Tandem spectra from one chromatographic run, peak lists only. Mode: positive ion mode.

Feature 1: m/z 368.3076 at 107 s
347.7499: 55,
335.8456: 92,
331.0537: 70,
310.3490: 82,
310.3065: 294,
277.3151: 59,
262.9844: 77,
220.9987: 49,
201.0903: 51,
184.8421: 59,
182.0026: 60,
130.8269: 124,
83.1030: 113,
83.0203: 999

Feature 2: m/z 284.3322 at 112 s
269.2435: 134,
234.1348: 141,
219.1331: 101,
183.9849: 101,
182.9921: 803,
120.0376: 103,
97.9996: 95,
85.0999: 387,
60.0799: 770,
53.9916: 110,
43.0705: 302,
43.0520: 999

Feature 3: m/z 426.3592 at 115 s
419.9176: 35,
403.0498: 37,
385.8581: 30,
370.2805: 105,
366.1989: 33,
344.3631: 30,
320.1592: 37,
303.1679: 101,
289.9985: 36,
233.0361: 31,
178.9548: 30,
144.1041: 89,
129.0758: 63,
121.0469: 33,
119.0774: 101,
85.0982: 86,
85.0727: 51,
85.0263: 999,
73.0705: 99

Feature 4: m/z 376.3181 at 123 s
331.6898: 240,
318.0461: 390,
313.7361: 358,
300.0198: 248,
249.0147: 268,
194.9170: 270,
116.0584: 999,
83.0518: 321

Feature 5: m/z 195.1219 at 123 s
166.9002: 111,
150.1702: 116,
129.1535: 102,
114.0439: 101,
107.0463: 493,
95.0601: 174,
72.0487: 111,
45.0359: 999,
43.0516: 553

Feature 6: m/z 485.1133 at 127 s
485.1082: 999,
483.1592: 33,
453.6614: 30,
416.4909: 34,
391.6907: 30,
385.7111: 45,
385.2769: 70,
382.3790: 39,
297.9758: 30,
260.3273: 36,
243.8669: 33,
164.0483: 30,
149.8181: 36,
118.0009: 33,
101.0835: 33,
101.0604: 60,
89.0098: 69

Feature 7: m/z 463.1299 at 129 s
431.3647: 80,
402.1387: 35,
395.8181: 36,
389.0121: 35,
345.7180: 35,
281.9166: 69,
281.7049: 38,
281.0479: 999,
276.0256: 46,
259.8389: 49,
249.7325: 32,
248.9990: 56,
223.1441: 48,
223.0663: 423,
222.8645: 38,
216.0503: 33,
213.1800: 50,
208.9727: 35,
207.0321: 563,
202.2353: 35,
149.0847: 57,
149.0436: 161,
146.0876: 67,
125.0612: 41,
73.0900: 129,
73.0453: 439,
57.9013: 36,
51.9762: 30

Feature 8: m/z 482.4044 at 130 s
465.3590: 104,
417.4146: 125,
414.9684: 127,
394.1925: 129,
357.0706: 240,
356.3024: 103,
314.6619: 123,
307.3090: 160,
292.2280: 113,
283.1684: 189,
283.0923: 128,
283.0414: 161,
278.1294: 152,
247.2245: 112,
180.0151: 169,
159.0618: 110,
133.0772: 420,
127.1517: 161,
117.0918: 152,
116.9946: 130,
104.1093: 203,
89.0897: 113,
89.0557: 999,
71.0816: 650,
57.0679: 701,
52.0756: 145,
45.0310: 847,
43.0500: 333

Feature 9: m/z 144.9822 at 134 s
142.0482: 166,
140.1770: 90,
103.9599: 186,
62.9819: 92,
62.9513: 186,
62.9291: 999,
61.0007: 99

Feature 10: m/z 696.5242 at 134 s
598.6045: 69,
576.7153: 69,
478.3868: 128,
444.4095: 69,
441.3743: 91,
432.2516: 76,
407.2771: 73,
386.2076: 89,
310.2051: 158,
310.0112: 84,
309.2798: 999,
308.9726: 75,
306.3429: 90,
257.1946: 110,
252.9196: 69,
245.0342: 68,
192.1358: 186,
177.1222: 75,
164.9913: 96,
163.8426: 69,
150.9874: 68,
134.8557: 83,
98.9292: 89,
90.0655: 208,
89.0911: 129,
89.0596: 513,
87.0525: 75,
58.0392: 242

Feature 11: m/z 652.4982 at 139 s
550.4929: 57,
548.0914: 155,
497.8903: 57,
481.3655: 49,
473.0727: 53,
469.5313: 52,
434.2484: 47,
364.2335: 47,
353.3320: 68,
335.8722: 57,
334.2928: 51,
322.3002: 52,
313.1480: 50,
309.3635: 53,
309.2724: 999,
308.2865: 70,
293.0076: 48,
272.1646: 47,
263.3110: 53,
246.9535: 57,
240.1585: 52,
237.9736: 47,
177.7964: 58,
175.1256: 63,
175.0042: 52,
89.0567: 400,
45.0665: 73,
45.0336: 404

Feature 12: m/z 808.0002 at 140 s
808.0012: 999,
725.6627: 91,
710.2714: 63,
702.4550: 70,
698.8391: 82,
671.3685: 63,
593.1363: 70,
531.9323: 63,
483.2605: 65,
476.2044: 81,
465.3051: 153,
462.1057: 64,
451.4496: 91,
442.1732: 64,
390.0781: 133,
390.0249: 192,
337.4166: 63,
312.1478: 101,
283.9168: 70,
268.0860: 63,
250.3146: 70,
230.8152: 84,
186.9950: 85,
178.0724: 63,
171.8197: 63,
153.1414: 202,
59.0696: 341

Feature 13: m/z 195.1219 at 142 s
192.9580: 82,
184.9361: 83,
170.0171: 98,
165.7974: 125,
124.8813: 135,
120.1573: 81,
78.0637: 91,
62.0153: 91,
45.0347: 999

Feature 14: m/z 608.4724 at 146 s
548.3401: 278,
545.0081: 74,
537.0583: 75,
482.3638: 89,
425.2322: 129,
424.9739: 89,
399.1822: 214,
309.3244: 575,
309.2841: 999,
301.2290: 98,
277.2163: 93,
272.1631: 76,
266.2052: 78,
254.0627: 80,
196.9897: 85,
184.1634: 89,
184.0693: 147,
178.0260: 81,
152.8141: 97,
134.0847: 190,
83.9988: 81,
51.9014: 90,
45.0351: 306

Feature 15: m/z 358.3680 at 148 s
358.3697: 999,
346.7961: 75,
340.3578: 350,
338.7120: 56,
323.3943: 57,
314.3474: 62,
279.3279: 62,
268.1610: 63,
223.1475: 52,
193.8208: 52,
186.8466: 74,
127.1250: 62,
102.0856: 145,
89.0584: 113,
88.1131: 95,
88.0771: 178,
85.1034: 160,
80.9528: 113,
71.0850: 168,
44.0637: 72,
44.0468: 360

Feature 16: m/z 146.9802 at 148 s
104.0074: 48,
64.9665: 56,
64.9243: 999

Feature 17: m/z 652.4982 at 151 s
646.0712: 52,
635.4227: 54,
629.6196: 91,
629.4462: 711,
546.2164: 109,
469.9052: 76,
451.9256: 52,
412.8763: 58,
367.3281: 71,
367.2685: 144,
357.3100: 51,
353.3003: 91,
311.2592: 54,
311.1397: 228,
310.2651: 134,
309.3429: 90,
309.2747: 999,
308.3779: 64,
308.2580: 293,
291.2678: 114,
290.3211: 53,
283.1355: 72,
249.8596: 52,
184.0233: 152,
175.0935: 77,
110.9224: 76,
99.1001: 65,
99.0781: 214

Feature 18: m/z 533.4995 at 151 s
500.1108: 99,
479.3279: 89,
447.1517: 107,
416.9364: 145,
393.0212: 99,
361.3894: 118,
283.3261: 412,
278.3336: 105,
278.2950: 180,
278.2420: 999,
264.0483: 167,
263.9529: 100,
261.7291: 101,
255.7230: 116,
141.0422: 88,
136.1195: 88,
109.0895: 101,
97.9718: 98,
90.0415: 124,
46.0042: 88

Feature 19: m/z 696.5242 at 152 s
668.2610: 43,
607.2646: 47,
596.9050: 43,
593.9335: 43,
545.6655: 43,
537.4645: 76,
533.6553: 58,
522.6989: 43,
510.2712: 43,
465.1599: 40,
432.1690: 50,
353.2996: 49,
336.4039: 43,
310.0033: 56,
309.7203: 116,
309.2753: 999,
257.7902: 53,
200.8194: 65,
154.0925: 45,
133.0805: 98,
89.0592: 117,
45.0348: 74

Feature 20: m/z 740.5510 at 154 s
723.5048: 526,
705.3348: 90,
650.2355: 92,
643.3961: 115,
599.1111: 85,
535.5818: 85,
533.3684: 87,
513.8757: 150,
509.2856: 107,
446.7990: 90,
437.4985: 156,
423.3294: 280,
385.8425: 88,
353.3773: 92,
353.2888: 230,
309.8651: 90,
309.3576: 166,
309.2828: 999,
307.2546: 262,
291.2706: 83,
282.9036: 118,
275.1259: 106,
266.1052: 99,
264.8790: 84,
249.8960: 92,
119.9052: 84,
89.0629: 225,
45.0312: 453

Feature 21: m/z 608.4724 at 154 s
588.6816: 46,
580.2521: 65,
551.4371: 50,
481.3990: 49,
476.3521: 61,
475.5750: 55,
451.5102: 55,
451.3885: 46,
391.2932: 307,
379.9675: 55,
309.2772: 999,
237.9471: 62,
236.0985: 50,
228.1522: 51,
188.9650: 51,
166.8850: 63,
164.8956: 51,
135.8870: 159,
120.8441: 57,
102.8877: 56,
87.0643: 51

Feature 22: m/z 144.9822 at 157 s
141.2062: 72,
137.5785: 62,
126.4968: 59,
117.5118: 56,
75.6321: 63,
67.6894: 56,
63.8420: 61,
63.7460: 218,
62.9746: 89,
62.9307: 999,
62.4634: 72,
61.0954: 56,
60.0428: 187,
55.2739: 56

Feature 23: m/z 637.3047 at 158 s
637.3046: 334,
582.2507: 48,
581.4625: 32,
581.2421: 999,
525.1731: 272,
469.1225: 31,
393.0920: 80,
337.0199: 39

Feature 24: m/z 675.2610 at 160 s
675.2612: 999,
656.4371: 91,
573.1174: 68,
572.6398: 76,
553.5573: 94,
537.5766: 57,
511.5076: 60,
499.7390: 70,
490.2693: 70,
408.9289: 60,
408.3716: 62,
382.4644: 77,
365.8693: 61,
350.7992: 72,
342.1376: 58,
318.3112: 85,
299.7440: 66,
299.3655: 70,
297.8372: 71,
288.3033: 62,
203.9836: 138,
184.0707: 153,
76.9613: 60,
52.9517: 57

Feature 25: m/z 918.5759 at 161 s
638.2986: 20,
637.5303: 24,
637.3022: 999,
581.2484: 227,
283.2795: 35,
282.2872: 103,
265.2528: 41

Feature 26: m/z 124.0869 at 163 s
96.0472: 307,
83.0863: 151,
83.0586: 375,
75.9436: 117,
66.0313: 171,
55.0562: 118,
42.0596: 151,
42.0347: 999

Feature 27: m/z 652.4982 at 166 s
642.0041: 37,
635.4423: 44,
628.3669: 37,
581.2246: 123,
574.4833: 41,
565.9072: 45,
554.2081: 63,
546.3325: 40,
517.1459: 37,
500.4193: 55,
488.4006: 44,
471.3632: 42,
469.1490: 45,
453.8556: 46,
333.8804: 37,
333.2404: 41,
309.3713: 69,
309.2732: 999,
249.8869: 38,
244.2618: 51,
133.0816: 205,
131.0742: 95,
89.0547: 117,
87.0496: 97,
81.0639: 181,
69.0747: 37,
49.0290: 41,
45.0352: 216

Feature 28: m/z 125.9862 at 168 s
94.3332: 112,
91.2128: 100,
88.8312: 112,
84.9617: 999,
79.3566: 115,
71.0285: 112,
52.8536: 101,
43.7076: 140,
40.9680: 190

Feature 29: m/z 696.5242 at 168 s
677.6394: 34,
674.9124: 34,
649.7266: 30,
619.9428: 29,
589.2953: 29,
587.1110: 34,
492.1525: 27,
472.2865: 27,
413.2660: 80,
359.0888: 27,
353.3429: 40,
353.3105: 43,
325.1890: 31,
325.1253: 124,
311.1050: 29,
309.2798: 999,
308.8920: 29,
308.2620: 68,
305.1478: 27,
283.9454: 30,
269.2401: 168,
216.1768: 47,
187.8478: 43,
171.1649: 59,
133.1051: 92,
123.9340: 28,
119.0892: 27,
109.1030: 83

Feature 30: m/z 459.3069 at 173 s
459.3014: 999,
446.1194: 35,
377.2330: 42,
354.4270: 36,
354.3261: 207,
344.1200: 45,
238.8156: 36,
228.1277: 128,
180.0784: 35,
177.0923: 91,
162.1702: 35,
140.1364: 42,
135.9478: 54,
121.0593: 35,
59.0572: 85,
57.0645: 35,
51.0524: 36

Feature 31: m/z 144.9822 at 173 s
142.7460: 69,
120.6297: 71,
120.3966: 100,
118.4250: 95,
116.5846: 89,
110.3118: 84,
78.4248: 87,
62.9283: 999,
61.0049: 155,
50.7739: 69,
48.2080: 69

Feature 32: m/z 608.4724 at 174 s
591.5548: 33,
535.8378: 41,
530.6218: 33,
485.3843: 49,
455.1061: 34,
441.3761: 48,
428.3576: 31,
404.0186: 33,
395.0767: 38,
389.8510: 33,
343.0211: 37,
312.3849: 51,
309.2769: 999,
299.8777: 92,
245.2144: 67,
245.1884: 53,
210.0802: 134,
188.8124: 49,
133.0827: 84,
113.0688: 43,
92.0877: 34,
89.0617: 195,
62.0055: 42,
50.9747: 36

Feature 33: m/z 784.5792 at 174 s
767.5071: 89,
633.1124: 124,
588.2079: 92,
563.0042: 84,
554.4225: 98,
545.7855: 93,
540.9796: 98,
538.9683: 90,
523.1454: 263,
507.9386: 99,
493.1726: 173,
373.0689: 83,
353.2141: 519,
310.1465: 77,
309.3665: 123,
309.2785: 999,
309.1750: 116,
308.2563: 149,
300.2607: 82,
282.9881: 83,
272.8948: 148,
177.1655: 213,
177.1139: 898,
133.8837: 115,
133.0831: 121,
73.0564: 82

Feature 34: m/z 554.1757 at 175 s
371.1006: 89,
356.0658: 43,
355.3249: 21,
355.2438: 26,
355.0692: 999,
341.0191: 75,
281.1284: 23,
281.0501: 322,
266.9990: 255,
223.1554: 21,
223.0622: 500,
207.0297: 153,
147.0603: 37,
73.0476: 371

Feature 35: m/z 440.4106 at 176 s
440.4136: 613,
429.9616: 38,
420.1711: 53,
384.3365: 103,
382.7267: 32,
368.0036: 32,
345.8896: 81,
340.3675: 117,
340.3150: 999,
335.8983: 59,
330.8848: 44,
308.2984: 38,
300.3585: 73,
300.2900: 181,
283.2592: 480,
239.8556: 32,
238.2938: 31,
205.8373: 35,
193.9248: 50,
184.1708: 45,
181.0816: 59,
102.1009: 181,
101.0595: 31,
89.0542: 111,
81.0669: 190,
71.0866: 70,
62.0660: 84

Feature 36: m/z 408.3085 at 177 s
359.7366: 50,
348.9617: 45,
289.0694: 54,
269.8193: 48,
266.1720: 160,
262.2679: 58,
259.8362: 42,
250.2069: 156,
250.1725: 387,
248.1553: 73,
236.7609: 45,
233.0448: 132,
192.1359: 61,
178.1127: 148,
164.0995: 172,
150.0825: 185,
133.0886: 80,
122.0534: 119,
109.0481: 77,
94.0246: 525,
89.0700: 80,
81.1026: 49,
81.0819: 57,
81.0177: 999,
73.0656: 102,
59.0516: 48,
57.0674: 153

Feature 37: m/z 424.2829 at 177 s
401.3901: 311,
351.2726: 365,
334.1320: 260,
311.2290: 260,
307.2384: 265,
294.9104: 698,
281.8488: 260,
251.9796: 286,
248.9645: 299,
215.8980: 999,
170.8347: 269,
163.1959: 287,
161.7962: 273,
149.0748: 940,
140.0751: 260,
131.0650: 280,
104.9838: 262,
89.0586: 855,
51.9058: 285,
45.0352: 313

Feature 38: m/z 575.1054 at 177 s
570.4832: 456,
529.9865: 498,
521.0192: 457,
494.4486: 543,
480.1960: 454,
473.2228: 457,
465.2351: 607,
436.9339: 457,
405.8331: 502,
402.0119: 457,
392.4637: 545,
387.0092: 454,
381.6507: 455,
358.8745: 478,
323.7137: 515,
320.8176: 515,
297.9839: 478,
295.8969: 498,
288.9227: 999,
208.1729: 833,
206.0268: 509,
191.1351: 453,
152.9773: 500,
152.8496: 502,
87.0429: 517,
45.0379: 598,
40.0171: 573

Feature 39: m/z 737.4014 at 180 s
735.1180: 591,
694.8782: 241,
694.0859: 251,
683.6694: 285,
593.7095: 265,
578.6205: 369,
520.5165: 254,
465.9658: 242,
465.7576: 277,
423.0366: 299,
405.6985: 327,
401.4236: 243,
334.9072: 246,
320.3251: 273,
307.2579: 999,
263.1706: 282,
175.0491: 282,
164.9367: 308,
155.1877: 244,
140.8407: 242,
119.9503: 256,
63.8965: 261,
57.0357: 982

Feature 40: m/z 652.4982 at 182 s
652.5023: 118,
635.4874: 35,
529.6337: 30,
512.3965: 46,
462.7476: 21,
362.3727: 21,
347.1186: 28,
311.1410: 21,
310.3475: 20,
309.2768: 999,
307.2554: 25,
277.7941: 22,
273.2508: 63,
249.0885: 22,
223.0962: 21,
177.1098: 34,
133.0834: 165,
89.0630: 183,
83.0450: 49,
73.0856: 26,
73.0665: 41

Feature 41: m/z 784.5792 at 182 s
784.5824: 504,
742.3447: 81,
706.8152: 68,
698.1525: 69,
663.6655: 74,
628.7983: 80,
594.7457: 118,
512.0635: 68,
510.7516: 82,
479.8354: 74,
441.3536: 200,
354.2193: 83,
347.0865: 74,
327.1939: 126,
310.2969: 105,
309.2826: 999,
291.2565: 151,
286.8666: 81,
273.2564: 104,
216.9295: 86,
199.1140: 186,
177.1080: 167,
150.8537: 75,
144.8186: 81,
133.0809: 170,
73.0615: 75,
45.0536: 202,
45.0326: 773

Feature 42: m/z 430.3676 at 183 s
383.2107: 47,
359.1326: 40,
341.7923: 48,
339.9960: 51,
334.1849: 40,
311.2964: 281,
309.6619: 41,
306.3834: 55,
275.9590: 48,
271.2746: 44,
254.8419: 57,
251.1507: 40,
245.7455: 58,
244.9437: 45,
226.9472: 65,
199.1025: 41,
191.0984: 51,
141.0502: 138,
109.0590: 251,
99.0490: 147,
78.9898: 45,
45.0460: 999

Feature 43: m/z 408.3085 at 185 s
403.0907: 55,
400.1946: 71,
367.2750: 74,
347.3611: 102,
340.7304: 75,
327.0191: 64,
318.1057: 57,
249.8905: 52,
206.1393: 67,
205.2573: 133,
204.1014: 112,
192.9493: 64,
192.1548: 122,
192.1285: 188,
186.0564: 52,
181.1756: 137,
177.2061: 52,
154.0941: 68,
94.0203: 73,
86.9884: 60,
84.9327: 56,
81.9680: 65,
81.0177: 999,
43.0344: 54,
43.0152: 146

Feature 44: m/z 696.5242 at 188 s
679.5797: 20,
679.5110: 70,
464.8263: 23,
377.3585: 39,
310.3146: 31,
310.2841: 22,
309.3794: 32,
309.2843: 999,
273.2642: 21,
221.1400: 66,
197.0749: 51,
191.2129: 27,
133.0834: 75,
89.0618: 49,
85.0928: 21,
45.0349: 130

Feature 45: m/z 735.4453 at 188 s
735.4507: 999,
727.2266: 27,
691.6877: 35,
691.4485: 63,
650.1805: 31,
641.2402: 32,
628.3472: 163,
583.3729: 54,
583.1901: 27,
579.0772: 27,
576.3613: 37,
554.9368: 36,
546.4048: 27,
523.5534: 29,
489.1583: 29,
432.2403: 27,
410.7665: 29,
369.2286: 27,
334.1745: 31,
309.1250: 56,
296.7081: 27,
231.8667: 30,
226.2432: 28,
222.2556: 27,
125.1190: 31,
108.9788: 28,
71.0331: 50,
57.0386: 34

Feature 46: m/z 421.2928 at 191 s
421.2871: 999,
406.8751: 47,
402.7594: 269,
351.8099: 46,
339.3419: 86,
339.2833: 221,
322.8879: 54,
313.7464: 46,
303.7242: 71,
285.0193: 61,
238.9050: 56,
211.0120: 46,
176.9852: 50,
159.0034: 46,
139.0288: 195,
123.1162: 221,
99.0382: 197,
98.9808: 59,
90.9772: 79,
79.0570: 171,
63.0056: 53,
59.0570: 53

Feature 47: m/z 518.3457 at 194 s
518.3449: 999,
514.0154: 47,
483.8457: 131,
481.8221: 62,
459.3078: 78,
458.4350: 88,
458.3217: 630,
422.1875: 57,
421.3105: 84,
342.2768: 84,
310.7515: 83,
308.1038: 146,
298.8488: 47,
236.0871: 296,
235.1549: 56,
227.1325: 56,
192.0188: 44,
154.0935: 51,
120.0518: 57,
115.8393: 75,
107.9395: 65

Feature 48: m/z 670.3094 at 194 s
654.6282: 47,
654.2836: 76,
653.6472: 47,
653.4651: 42,
653.2779: 999,
652.2197: 103,
613.4951: 32,
598.2380: 52,
597.6635: 34,
597.6304: 29,
597.4810: 42,
597.2192: 802,
541.1689: 99,
443.2728: 33,
441.1905: 30,
408.6734: 32,
408.2438: 32,
384.8201: 29,
343.3265: 35,
334.7729: 28,
310.7480: 44,
306.1419: 29,
278.1218: 41,
251.9253: 31,
182.1437: 42,
114.0890: 41,
67.9159: 46,
57.0659: 62

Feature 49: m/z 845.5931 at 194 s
845.5881: 999,
843.6155: 34,
843.3378: 49,
843.2668: 35,
843.1624: 83,
843.0575: 280,
842.4933: 45,
819.0396: 65,
715.7780: 30,
709.4350: 61,
694.2806: 33,
676.2148: 31,
646.2610: 33,
612.6701: 30,
584.5926: 57,
563.3275: 49,
559.5604: 30,
545.3540: 48,
544.4467: 48,
544.3516: 40,
455.1177: 33,
349.0905: 30,
336.9837: 30,
331.8368: 42,
310.8333: 30,
272.9225: 43,
260.0309: 31,
110.9338: 35

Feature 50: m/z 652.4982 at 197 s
591.4571: 42,
579.1592: 44,
499.0966: 42,
479.9818: 34,
440.4104: 39,
353.3060: 64,
335.2957: 33,
309.6996: 39,
309.2781: 999,
307.2462: 95,
273.2554: 118,
262.9350: 38,
258.1453: 40,
244.9759: 56,
241.2312: 54,
231.0677: 81,
214.1944: 43,
195.0254: 157,
187.1767: 34,
135.1202: 102,
133.1516: 33,
133.0888: 190,
119.8418: 45,
95.0810: 42,
89.0571: 36,
87.0537: 42,
86.0491: 41,
45.0355: 78

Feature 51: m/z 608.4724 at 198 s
590.3499: 33,
539.7935: 36,
466.3876: 107,
462.9696: 44,
455.0961: 35,
446.5072: 36,
445.1730: 36,
410.1039: 49,
405.1617: 75,
359.2516: 36,
353.3248: 35,
333.2007: 90,
327.2266: 156,
309.7663: 54,
309.3831: 52,
309.2748: 999,
299.1166: 31,
287.8300: 57,
279.2405: 45,
221.1180: 37,
201.9738: 32,
185.8196: 34,
152.9208: 57,
133.0758: 66,
102.8953: 40,
99.0479: 74,
89.1014: 56,
89.0604: 208

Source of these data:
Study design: Urine metabolomics of patients with minimal change disease and focal segmental glomerulosclerosis compared with healthy controls, to understand glomerular disease pathophysiology. These runs are pooled urine samples per group acquired for MS/MS in positive mode.
Preparation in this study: Urine frozen at -80 C; analysed by Q-TOF LC-MS/MS in positive mode; pooled group samples injected at two volumes.
Method: Q-TOF LC-MS/MS positive mode
Run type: pooled QC
Data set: Metabolomics Workbench ST000329 - GNPS - Minimal change disease and focal segmental sclerosis in urine
Tags: Metabolomics Workbench, ST000329, Metabolomics
